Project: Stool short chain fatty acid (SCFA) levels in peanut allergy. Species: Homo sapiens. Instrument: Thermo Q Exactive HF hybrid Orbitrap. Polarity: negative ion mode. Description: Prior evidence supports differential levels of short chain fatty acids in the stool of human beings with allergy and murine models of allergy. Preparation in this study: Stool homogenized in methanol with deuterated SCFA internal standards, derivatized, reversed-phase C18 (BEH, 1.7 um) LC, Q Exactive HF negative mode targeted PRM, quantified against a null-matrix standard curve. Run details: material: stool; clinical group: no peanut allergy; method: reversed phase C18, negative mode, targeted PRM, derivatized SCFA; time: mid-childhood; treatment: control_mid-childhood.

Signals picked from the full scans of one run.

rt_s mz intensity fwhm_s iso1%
329 217.8652 1.7e4 4 -
329 208.9328 2.3e4 3 -
329 198.9967 1.8e4 10 -
329 194.9881 1.6e4 2 -
329 251.1149 1.8e4 3 -
329 355.1274 1.7e4 3 -
330 191.9290 2.3e4 15 -
330 172.0716 1.9e4 1 -
330 170.0118 1.8e4 10 -
330 170.8700 1.7e4 2 -
330 265.0846 1.6e4 3 -
330 182.9211 2.2e4 3 -
330 342.1321 1.7e4 3 -
330 181.0514 1.9e4 4 -
330 284.1267 1.8e4 5 -
330 152.0013 1.7e4 6 -
330 288.9366 1.5e4 2 -
330 160.0701 1.9e4 21 -
331 265.0943 4.4e4 77 -
331 192.0601 2.4e4 29 -
331 295.1056 2.1e4 7 -
331 172.0718 2.1e4 2 -
331 294.1210 2.0e4 5 -
331 163.0085 1.9e4 9 -
331 255.1099 1.7e4 4 -
331 278.1259 1.7e4 2 -
331 280.0953 2.6e4 41 -
331 245.1155 2.3e4 25 -
331 275.1264 2.2e4 11 -
331 304.1164 2.2e4 30 -
331 326.1009 2.0e4 4 -
331 193.0362 2.0e4 6 -
331 335.1111 2.0e4 1 -
331 194.0929 2.0e4 3 -
331 283.1054 2.0e4 10 -
331 181.0359 1.9e4 5 -
331 253.0579 1.9e4 5 -
331 215.0785 1.8e4 3 -
331 156.0486 1.8e4 2 -
331 240.0998 1.6e4 4 -
331 216.9368 1.8e4 5 -
331 211.0622 2.9e4 48 -
331 238.0733 2.6e4 36 -
331 200.0227 2.3e4 16 -
331 150.0299 2.3e4 10 -
331 171.0305 2.2e4 14 -
331 277.0943 2.1e4 3 -
331 241.0729 2.1e4 3 -
331 259.0838 2.1e4 3 -
331 329.1005 2.0e4 3 -
331 321.0953 2.0e4 8 -
331 187.0732 1.9e4 8 -
331 358.1272 1.9e4 7 -
331 209.1039 1.9e4 10 -
331 208.9327 1.8e4 6 -
331 281.1157 1.7e4 4 -
331 254.0790 1.6e4 4 -
332 289.9367 1.7e4 12 -
332 232.9442 1.5e4 5 -
332 228.9550 1.7e4 5 -
333 188.9121 1.7e4 8 -
333 182.9210 2.3e4 19 -
333 220.1465 1.7e4 5 -
333 173.0227 1.6e4 2 -
333 205.0839 2.5e4 17 -
333 161.0551 2.4e4 9 -
333 178.0807 2.1e4 13 -
333 181.0513 2.1e4 6 -
333 261.8510 2.0e4 19 -
333 225.0548 2.0e4 2 -
333 186.0435 1.8e4 8 -
333 272.1154 1.8e4 2 -
333 236.1150 1.7e4 5 -
333 281.1006 1.6e4 2 -
333 154.9273 1.9e4 28 -
333 160.8918 1.5e4 2 -
333 204.9342 1.4e4 2 -
334 191.9310 2.7e4 15 -
334 237.9301 2.0e4 31 -
334 271.9210 1.8e4 5 -
334 152.0013 1.5e4 4 -
334 325.1167 1.9e4 2 -
334 265.9106 1.7e4 7 -
334 249.1103 1.5e4 2 -
334 288.9365 1.7e4 3 -
335 206.0758 2.1e4 3 -
335 226.9272 1.7e4 4 -
335 170.8700 1.8e4 12 -
335 250.0580 1.5e4 2 -
335 265.0845 1.5e4 2 -
336 260.0900 1.7e4 3 -
336 203.0337 1.3e4 2 -
336 224.0939 2.0e4 18 -
336 284.1265 1.6e4 4 -
336 254.1047 2.1e4 22 -
336 294.1210 2.1e4 6 -
336 281.1157 2.0e4 5 -
336 215.0786 1.9e4 2 -
336 215.1047 1.8e4 7 -
336 175.0271 1.7e4 7 -
